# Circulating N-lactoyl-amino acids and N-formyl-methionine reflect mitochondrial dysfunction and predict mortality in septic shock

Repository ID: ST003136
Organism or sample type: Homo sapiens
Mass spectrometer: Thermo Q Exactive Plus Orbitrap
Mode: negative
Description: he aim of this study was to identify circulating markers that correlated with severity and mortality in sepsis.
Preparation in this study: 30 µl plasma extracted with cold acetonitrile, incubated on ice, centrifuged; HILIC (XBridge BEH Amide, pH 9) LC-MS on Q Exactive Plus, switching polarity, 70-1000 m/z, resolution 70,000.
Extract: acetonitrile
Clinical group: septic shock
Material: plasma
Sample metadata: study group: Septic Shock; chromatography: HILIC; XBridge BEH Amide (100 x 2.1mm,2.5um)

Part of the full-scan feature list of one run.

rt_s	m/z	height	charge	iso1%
227	475.292	2.3e5	-	-
227	321.156	2.0e5	-	-
227	223.027	1.9e5	-	-
227	189.004	1.7e5	-	-
227	112.040	1.7e5	-	-
227	495.260	1.6e5	-	-
227	258.921	1.5e5	-	-
227	143.071	1.4e5	-	-
227	187.061	1.4e5	-	-
227	243.160	1.3e5	-	-
227	240.039	1.3e5	-	-
227	220.033	1.2e5	-	-
227	141.031	1.0e5	-	-
227	339.097	8.9e4	-	-
227	401.211	8.8e4	-	-
227	283.051	8.8e4	-	-
227	273.008	8.5e4	-	-
227	92.975	8.5e4	-	-
227	286.115	8.4e4	-	-
227	267.035	8.3e4	-	-
227	276.932	7.3e4	-	-
227	509.239	5.3e4	-	-
227	100.041	5.3e4	-	-
229	238.044	9.3e5	-	-
229	233.084	4.6e5	-	-
229	929.611	4.5e5	1	80
229	590.300	3.9e5	-	-
229	265.110	3.9e5	-	-
229	465.333	3.6e5	-	-
229	197.808	3.2e5	-	-
229	175.025	3.2e5	-	-
229	355.060	2.8e5	-	-
229	157.027	2.7e5	-	-
229	275.095	2.2e5	-	-
229	74.025	2.1e5	-	-
229	344.157	2.0e5	2	38
229	520.138	1.9e5	-	-
229	137.024	1.7e5	-	-
229	160.007	1.3e5	-	-
229	249.061	1.3e5	-	-
